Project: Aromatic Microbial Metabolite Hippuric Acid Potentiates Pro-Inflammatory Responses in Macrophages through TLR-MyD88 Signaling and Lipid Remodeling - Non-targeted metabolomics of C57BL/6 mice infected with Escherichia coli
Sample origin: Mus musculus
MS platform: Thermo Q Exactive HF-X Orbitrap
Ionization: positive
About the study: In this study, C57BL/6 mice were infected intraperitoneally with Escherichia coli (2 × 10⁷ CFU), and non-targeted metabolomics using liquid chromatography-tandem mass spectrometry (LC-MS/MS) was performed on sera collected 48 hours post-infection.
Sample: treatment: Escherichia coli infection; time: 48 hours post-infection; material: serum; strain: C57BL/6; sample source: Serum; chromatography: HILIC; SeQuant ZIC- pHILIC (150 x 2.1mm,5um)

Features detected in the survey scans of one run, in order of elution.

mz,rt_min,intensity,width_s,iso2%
131.0928,1.80,1.2e6,13,-
142.0834,1.80,1.1e6,17,-
142.0852,1.80,9.8e5,16,-
58.3739,1.80,9.3e5,13,-
201.1126,1.80,7.9e5,18,-
422.3270,1.80,7.8e5,13,-
550.3878,1.80,7.4e5,16,-
63.2598,1.80,7.2e5,15,-
454.3899,1.80,7.1e5,16,-
137.1077,1.80,6.2e5,10,-
503.3329,1.80,6.1e5,7,-
420.2599,1.80,6.0e5,13,-
60.5931,1.80,5.2e5,11,-
476.2780,1.80,5.2e5,16,-
536.3721,1.80,4.5e5,8,-
450.3588,1.80,3.9e5,8,-
53.1428,1.80,3.2e5,9,-
55.8098,1.80,3.1e5,8,-
53.1431,1.80,3.1e5,9,-
520.3589,1.82,2.5e6,8,-
60.4816,1.82,1.9e6,13,-
516.3002,1.82,1.2e6,15,-
571.3607,1.82,1.1e6,15,-
520.3106,1.82,1.0e6,13,-
58.3744,1.82,8.2e5,11,-
58.1504,1.82,6.3e5,11,-
184.0703,1.82,6.2e5,12,-
544.3162,1.82,6.0e5,11,-
60.5926,1.82,5.9e5,13,-
414.3586,1.82,4.7e5,9,-
324.2022,1.82,4.6e5,18,-
131.3421,1.82,4.2e5,12,-
142.3359,1.82,3.8e5,9,-
60.7056,1.82,3.5e5,6,-
292.2125,1.82,3.2e5,7,-
60.7052,1.82,3.2e5,10,-
520.2694,1.82,3.1e5,6,-
60.4812,1.84,2.2e6,16,-
125.0000,1.84,6.3e5,13,-
360.1845,1.84,3.8e5,7,-
510.3566,1.86,5.4e6,11,-
130.0850,1.86,4.2e6,12,-
216.1235,1.86,2.0e6,16,-
508.3410,1.86,1.5e6,11,-
379.2121,1.86,1.2e6,12,-
130.5873,1.86,1.1e6,15,-
122.0967,1.86,1.1e6,13,-
130.3359,1.86,1.0e6,12,-
548.3727,1.86,9.3e5,17,-
130.5888,1.86,9.3e5,12,-
136.0834,1.86,8.5e5,16,-
452.2779,1.86,8.1e5,11,-
136.0851,1.86,8.1e5,12,-
566.3244,1.86,7.2e5,17,-
58.1500,1.86,6.5e5,12,-
499.2927,1.86,6.1e5,13,-
446.3272,1.86,5.7e5,15,-
344.2286,1.86,5.6e5,15,-
449.3467,1.86,4.5e5,13,-
127.0317,1.86,4.4e5,8,-
412.3427,1.86,3.7e5,11,-
127.0304,1.86,3.6e5,9,-
136.3345,1.86,3.1e5,7,-
130.0835,1.88,4.4e6,12,-
124.0835,1.88,4.2e6,10,-
124.0849,1.88,3.7e6,10,-
57.9260,1.88,3.4e6,12,-
57.9265,1.88,2.9e6,11,-
86.0966,1.88,2.9e6,4,-
482.3251,1.88,2.9e6,13,-
55.2594,1.88,2.8e6,10,-
55.2598,1.88,2.5e6,10,-
174.1493,1.88,1.8e6,18,-
216.1963,1.88,1.2e6,11,-
508.3771,1.88,1.2e6,11,-
130.3343,1.88,1.2e6,13,-
98.9844,1.88,1.2e6,18,-
124.3343,1.88,9.9e5,11,-
124.3358,1.88,9.4e5,11,-
371.3277,1.88,8.7e5,9,-
480.3457,1.88,7.4e5,15,-
424.3063,1.88,6.9e5,8,-
478.3297,1.88,6.7e5,13,-
506.3604,1.88,5.1e5,11,-
353.2480,1.88,4.6e5,7,-
247.1698,1.88,4.5e5,10,-
504.3423,1.88,4.3e5,6,-
131.3436,1.88,3.6e5,10,-
468.3694,1.88,3.5e5,12,-
130.8395,1.88,3.1e5,7,-
192.1598,1.89,5.4e6,3,-
396.3115,1.89,2.7e6,11,-
239.1493,1.89,2.6e6,9,-
120.0811,1.89,2.5e6,7,-
166.0867,1.89,1.5e6,9,-
584.3355,1.89,1.4e6,9,-
434.2392,1.89,1.2e6,7,-
252.1235,1.89,9.2e5,6,-
394.2962,1.89,7.8e5,8,-
470.3848,1.89,5.7e5,10,-
540.3670,1.89,5.6e5,8,-
386.3273,1.89,5.1e5,9,-
536.1664,1.89,4.9e5,21,-
471.1772,1.89,4.2e5,8,-
416.2287,1.89,3.8e5,6,-
420.3196,1.89,3.5e5,6,-
79.3848,1.89,3.0e5,8,-
370.2958,1.91,6.5e6,8,-
442.3535,1.91,4.2e6,8,-
208.0973,1.91,3.9e6,9,-
468.3093,1.91,3.5e6,7,-
482.3613,1.91,2.2e6,10,-
132.1023,1.91,2.2e6,7,-
128.1073,1.91,1.9e6,8,-
256.1759,1.91,1.7e6,11,-
440.3379,1.91,1.7e6,7,-
368.2800,1.91,1.7e6,8,-
199.1081,1.91,1.3e6,8,-
253.1552,1.91,9.3e5,45,-
444.3691,1.91,8.3e5,10,-
456.3328,1.91,7.3e5,7,-
156.1387,1.91,6.7e5,17,-
238.1079,1.91,5.2e5,6,-
269.1289,1.91,4.8e5,18,-
451.3192,1.91,4.0e5,16,-
254.0485,1.91,3.0e5,6,-
113.0964,1.91,3.0e5,9,-
349.2379,1.93,4.2e6,7,-
416.3376,1.93,4.0e6,6,-
343.2961,1.93,3.9e6,6,-
414.3221,1.93,3.6e6,6,-
344.2801,1.93,2.2e6,6,-
536.3358,1.93,1.6e6,6,-
240.2326,1.93,1.5e6,6,-
156.1023,1.93,1.4e6,8,-
218.1391,1.93,1.4e6,8,-
331.1656,1.93,1.2e6,4,-
560.3358,1.93,9.8e5,6,-
533.0405,1.93,9.1e5,8,-
438.3223,1.93,4.8e5,7,-
528.2347,1.93,4.7e5,8,-
95.0494,1.93,3.4e5,15,-
239.1395,1.95,6.7e6,7,-
224.0381,1.95,6.6e6,7,-
426.3221,1.95,5.5e6,6,-
212.1497,1.95,4.4e6,6,-
355.2637,1.95,4.1e6,6,-
388.3063,1.95,4.0e6,3,-
386.2907,1.95,3.7e6,3,-
316.2488,1.95,2.7e6,3,-
89.0600,1.95,2.7e6,4,-
192.0694,1.95,2.6e6,4,-
204.1235,1.95,2.1e6,10,-
373.2744,1.95,2.0e6,7,-
185.1289,1.95,1.8e6,9,-
133.0862,1.95,1.8e6,6,-
100.0760,1.95,1.7e6,86,-
202.1079,1.95,1.7e6,4,-
143.0819,1.95,1.4e6,7,-
342.2645,1.95,1.4e6,4,-
76.0395,1.95,1.3e6,3,-
124.0857,1.95,1.3e6,12,-
512.3355,1.95,1.2e6,6,-
214.1078,1.95,1.1e6,9,-
185.1177,1.95,1.0e6,6,-
127.0757,1.95,8.7e5,31,-
282.2796,1.95,6.9e5,8,-
250.1113,1.95,6.4e5,6,-
257.1500,1.95,6.2e5,9,-
138.0917,1.95,5.9e5,4,-
157.0863,1.95,5.6e5,9,-
219.1386,1.95,4.5e5,7,-
185.0824,1.95,4.4e5,13,-
199.0970,1.95,4.3e5,15,-
220.1548,1.95,4.2e5,8,-
99.0807,1.95,4.2e5,11,-
131.0859,1.95,3.2e5,12,-
218.1110,1.95,2.9e5,31,-
91.0545,1.97,5.3e6,7,-
482.1245,1.97,2.8e6,6,-
167.1071,1.97,2.2e6,7,-
172.0972,1.97,2.0e6,10,-
115.0869,1.97,1.7e6,4,-
83.0494,1.97,1.3e6,6,-
307.0211,1.97,1.0e6,7,-
212.0885,1.97,9.5e5,8,-
152.0709,1.97,6.5e5,10,-
305.2479,1.97,5.3e5,46,-
107.0706,1.97,5.2e5,19,-
244.1183,1.97,5.2e5,10,-
300.2902,1.97,4.8e5,18,-
178.0537,1.97,4.4e5,6,-
130.0503,1.97,4.2e5,11,-
127.0870,1.97,3.8e5,9,-
124.0972,1.99,9.0e5,22,-
246.1341,1.99,5.3e5,10,-
284.2953,1.99,4.9e5,48,-
239.1065,1.99,4.7e5,9,-
101.0709,1.99,2.9e5,8,-
326.3787,2.01,5.9e5,17,-
